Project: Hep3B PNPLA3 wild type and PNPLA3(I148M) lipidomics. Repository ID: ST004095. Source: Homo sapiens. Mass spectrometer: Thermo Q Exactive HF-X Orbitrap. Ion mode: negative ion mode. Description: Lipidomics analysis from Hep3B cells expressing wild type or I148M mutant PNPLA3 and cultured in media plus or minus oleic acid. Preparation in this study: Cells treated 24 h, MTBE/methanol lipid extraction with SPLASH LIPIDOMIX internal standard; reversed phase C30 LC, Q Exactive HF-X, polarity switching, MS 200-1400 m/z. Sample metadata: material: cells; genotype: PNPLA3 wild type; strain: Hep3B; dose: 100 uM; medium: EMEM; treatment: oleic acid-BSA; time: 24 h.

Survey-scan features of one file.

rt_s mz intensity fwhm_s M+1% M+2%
917 796.5866 6.9e5 8 - -
919 758.5706 5.4e5 16 47 14
919 822.6027 5.4e5 8 49 16
920 870.6685 7.6e5 6 58 14
920 728.5606 4.9e5 9 45 -
922 226.9781 6.1e5 24 - -
927 817.6451 1.3e6 20 50 14
928 778.5763 1.4e6 8 50 15
929 1178.7782 8.5e5 7 66 46
929 990.7103 4.9e5 7 61 20
931 732.5767 3.2e6 7 48 12
931 664.5890 2.8e6 7 44 11
931 1263.8303 9.9e5 6 75 30
933 890.6397 7.8e5 7 47 34
935 638.5731 2.8e6 7 44 10
935 706.5607 2.7e6 7 43 11
939 843.6602 1.9e6 14 56 20
940 680.5758 1.1e6 5 42 35
940 707.5949 7.6e5 6 50 13
941 690.6044 2.6e7 5 46 12
941 758.5919 1.6e7 6 50 13
941 644.5981 1.3e6 5 43 11
941 1016.7252 4.6e5 5 73 27
943 854.6730 5.7e6 7 58 17
943 922.6604 1.1e6 6 52 17
943 638.5729 4.0e6 6 43 8
943 706.5605 2.7e6 6 43 9
943 745.6104 2.0e6 35 55 16
944 713.6203 1.2e6 10 60 15
945 857.6756 4.8e7 13 56 16
945 925.6628 3.8e6 14 57 19
945 797.6556 1.8e6 13 48 13
945 797.6030 1.1e6 45 - -
945 725.6414 1.1e6 16 42 12
945 993.6503 9.6e5 14 - -
945 781.6080 8.1e5 12 48 11
945 730.6185 6.0e5 36 31 -
945 1670.3519 5.3e5 10 120 70
946 813.5978 2.5e6 34 49 13
946 793.6289 1.1e6 30 51 -
946 987.6333 5.1e5 13 45 22
949 798.6026 4.2e6 10 51 15
950 772.5863 5.2e6 7 53 13
950 994.6536 4.5e5 17 - -
952 664.5887 9.6e6 6 45 11
952 732.5761 5.8e6 6 46 12
952 1166.7778 1.4e6 6 54 22
952 618.5822 6.2e5 6 35 9
952 846.5998 4.5e5 5 45 -
955 828.6575 3.7e6 6 52 17
955 896.6441 6.0e5 6 57 22
958 848.6170 2.0e6 7 50 15
960 860.6386 1.2e6 28 55 -
960 886.6546 1.1e6 17 57 17
962 771.6369 5.7e5 20 - -
963 831.6604 1.4e7 19 52 16
964 778.6161 5.0e5 5 42 10
965 899.6473 1.2e6 19 53 16
968 678.6043 4.7e6 5 47 11
968 746.5903 4.1e6 5 49 12
968 1383.8721 1.2e6 7 81 38
968 705.5765 5.5e5 11 40 12
969 637.5891 5.7e5 12 45 -
970 822.6024 2.9e6 6 51 19
971 854.6728 8.9e5 6 61 24
971 1196.7887 6.6e5 6 66 30
973 1206.8095 5.8e5 6 70 26
980 859.6878 3.0e6 14 41 13
980 652.5889 1.1e6 11 43 11
980 720.5763 1.0e6 8 48 15
988 1180.7939 5.3e6 5 70 27
988 1248.7805 8.0e5 5 63 25
988 746.6153 6.5e5 19 30 -
988 693.5686 4.8e5 4 43 -
990 692.6201 1.0e6 5 46 12
990 871.6916 5.9e5 22 - -
992 678.6045 2.9e6 5 45 13
992 842.6731 1.2e6 6 50 15
992 746.5886 8.8e5 5 51 18
1002 692.6199 4.9e7 5 49 13
1002 760.6074 2.5e7 6 46 13
1002 682.5913 2.9e6 6 44 32
1002 646.6139 2.4e6 5 53 11
1002 709.6104 1.8e6 6 39 10
1002 676.6249 1.6e6 5 49 13
1002 806.6007 8.0e5 8 54 27
1002 744.6128 5.7e5 5 - -
1004 1018.7415 6.8e5 6 58 21
1006 1011.8714 6.5e5 6 66 26
1006 913.6631 4.8e5 16 57 18
1006 845.6756 4.4e6 17 52 -
1006 1079.8581 4.8e5 6 70 26
1007 872.6851 5.9e5 6 50 14
1009 847.6822 6.8e5 17 - -
1011 718.5973 6.6e5 5 46 12
1011 882.7043 6.0e5 6 59 19
1012 650.6095 8.7e5 5 52 12
1013 666.6045 1.1e7 5 47 11
1013 734.5921 8.3e6 5 46 12
1013 656.5757 1.2e6 5 45 31
1013 683.5944 6.7e5 6 47 12
1013 620.5984 6.6e5 5 49 10
1014 718.6360 4.9e5 6 57 14
1017 826.6335 1.7e6 7 53 15
1023 384.9352 4.5e5 53 - -
1024 924.6760 1.2e6 5 54 18
1025 856.6886 5.6e6 5 54 17
1025 810.6815 4.3e5 5 39 12
1027 692.6201 1.5e7 5 50 13
1027 760.6076 1.1e7 5 51 15
1027 885.7069 1.7e6 16 56 16
1027 709.6105 9.2e5 5 47 15
1027 646.6142 8.2e5 5 46 12
1027 806.5978 4.6e5 6 67 25
1028 682.5913 1.4e6 6 47 36
1029 800.6177 1.1e6 6 50 14
1033 774.6235 5.9e5 6 57 17
1034 706.6359 6.4e5 7 49 14
1038 850.6333 1.5e6 7 56 18
1039 914.6862 4.7e5 19 61 17
1040 1079.8583 8.5e5 7 73 30
1040 859.6914 1.6e7 15 54 15
1040 1011.8711 1.3e6 6 67 24
1040 928.6821 9.3e5 16 29 9
1041 995.6660 5.2e5 17 56 21
1043 927.6787 1.6e6 16 - -
1043 799.6677 5.7e5 15 - -
1044 862.7005 5.5e5 15 22 -
1045 670.5914 4.3e5 6 39 39
1046 680.6199 5.5e6 6 47 11
1046 748.6074 3.8e6 7 48 12
1055 678.6408 5.8e5 5 47 12
1061 720.6514 2.0e6 5 49 14
1061 788.6391 1.6e6 5 49 14
1068 1011.7639 4.4e5 8 62 23
1070 1037.7795 1.2e6 6 70 22
1073 678.6408 1.4e6 5 46 13
1074 694.6358 2.5e7 6 48 12
1074 762.6233 1.3e7 6 47 13
1074 684.6070 2.3e6 6 42 35
1074 648.6299 1.3e6 6 44 11
1074 711.6260 1.2e6 6 44 -
1074 808.6133 6.3e5 6 55 22
1085 828.6494 1.0e6 7 48 15
1093 1369.9168 4.9e5 9 84 40
1099 1395.9324 9.8e5 8 90 41
1100 708.6516 6.3e5 6 54 20
1105 1421.9484 1.1e6 9 84 39
1112 1447.9637 5.4e5 9 90 -
1116 680.6565 6.7e5 5 44 11
1118 1371.9321 4.8e5 12 79 35
1120 722.6673 5.5e5 7 54 12
1124 1397.9479 1.6e6 10 84 38
1129 1423.9640 2.4e6 9 89 43
1130 1445.9459 4.5e5 9 81 -
1135 1449.9793 1.3e6 10 92 48
1146 228.9054 4.9e5 125 - -
1146 520.9099 4.6e5 11 - -
1148 1399.9632 1.0e6 11 86 40
1148 848.7712 6.2e5 5 57 19
1151 1425.9793 2.4e6 11 90 40
1151 1447.9613 4.2e5 11 87 -
1155 1451.9948 1.9e6 10 91 45
1174 1427.9946 1.2e6 13 83 41
1177 1454.0101 1.4e6 11 85 40
1180 271.0159 9.9e5 37 - -
1181 226.9781 2.0e6 38 - -
1182 310.9309 4.6e5 14 - -
1185 248.9601 3.9e7 34 4 -
1185 232.9863 5.2e5 37 - -
1188 384.9352 3.3e6 33 7 2
1188 368.9614 5.7e5 33 11 -
1189 452.9226 4.2e5 33 - -
1197 1430.0095 4.6e5 10 77 37
1199 1456.0257 6.7e5 11 90 44
1202 329.0325 4.4e5 155 7 -
1207 520.9098 2.0e6 26 10 3
1207 746.6135 6.3e5 217 - -
1210 264.9343 7.7e5 7 6 -
1210 248.9721 4.6e5 8 - -
1214 901.7505 2.7e6 6 64 20
1214 875.7349 1.4e6 6 55 17
1217 927.7662 9.2e5 5 61 20
1227 248.9601 4.1e7 22 4 -
1227 310.9309 4.5e5 22 - -
1229 264.9343 7.9e5 22 - -
1229 316.9477 1.1e6 25 - -
1232 384.9352 3.5e6 19 - -
1232 520.9099 2.2e6 18 10 -
1236 248.9721 6.4e5 22 - -
1236 368.9614 5.5e5 19 8 -
1241 929.7819 6.9e6 5 67 22
1244 903.7663 3.7e6 5 64 21
1246 877.7506 1.4e6 4 58 18
1250 264.9343 7.0e5 15 - -
1252 248.9602 3.9e7 20 4 1
1257 452.9226 4.7e5 17 - -
1258 248.9721 5.7e5 22 - -
1259 384.9353 3.9e6 17 7 2
1261 520.9099 2.9e6 16 9 -
1261 368.9614 6.9e5 17 7 -
1265 329.0325 4.8e5 19 - -
1268 957.8130 2.2e6 5 64 22
1271 931.7976 1.7e6 5 65 21
1273 905.7818 6.8e5 5 65 24
1278 248.9722 5.1e5 16 - -
1279 452.9227 4.9e5 76 - -
1293 264.9343 7.0e5 11 5 -
1294 316.9477 1.1e6 34 - -
1294 248.9722 5.5e5 14 - -
1296 248.9602 3.7e7 14 5 -
1298 384.9353 4.0e6 28 7 2
1298 329.0326 4.5e5 29 - -
1299 520.9099 3.2e6 9 9 -
1299 368.9615 7.2e5 9 8 -
1317 248.9602 3.5e7 11 4 1
1317 226.9782 9.4e5 187 - -
1317 264.9343 5.2e5 14 - -
1318 384.9353 3.8e6 15 7 2
1319 520.9100 2.9e6 14 10 3
1319 232.9863 4.6e5 41 - -
1319 329.0326 4.3e5 185 - -
1320 368.9615 5.9e5 15 9 -
1320 271.0160 4.3e5 189 - -
1322 228.9055 4.6e5 80 - -
1332 813.5980 5.7e5 13 51 14
1342 248.9725 4.7e5 165 - -
1402 729.6157 1.9e6 152 51 14
1402 481.4627 4.9e5 24 28 8
1432 814.6013 5.4e5 97 - -
1443 745.6106 2.1e6 193 54 16
1443 527.4670 4.6e5 185 - -
1463 725.6419 5.7e5 192 - -
1479 212.9105 4.4e5 193 - -
1492 813.5979 1.1e6 96 - -
1495 797.6028 7.2e5 97 - -
1502 588.8978 4.5e5 5 9 -
1502 316.9478 2.3e6 5 5 2
1502 452.9228 8.1e5 5 8 -
1502 332.9219 4.9e5 5 - -
1503 226.9657 1.1e6 6 11 14
1503 294.9533 7.4e5 6 16 13
1503 310.9311 6.7e5 6 5 -
1503 362.9410 5.4e5 5 17 13
1503 378.9183 5.0e5 5 - -
1503 202.9285 4.5e5 7 - -
1504 242.9434 1.1e6 7 5 2
1505 248.9730 5.1e6 4 28 2
1505 235.9258 3.2e6 4 - -
1505 231.9314 2.7e6 4 - -
1505 222.8779 9.4e5 6 - -
1505 299.9190 7.0e5 10 10 -
1505 1465.9686 6.5e5 3 - -
1505 220.8772 6.3e5 6 - -
1505 1365.9747 6.1e5 3 28 -
1505 1565.9621 5.8e5 3 34 -
1505 219.8783 5.8e5 6 - -
1505 216.8793 5.1e5 6 - -
1505 1265.9817 4.4e5 3 - -
1511 304.9140 6.6e5 16 6 -
1512 210.8837 7.7e5 13 2 74
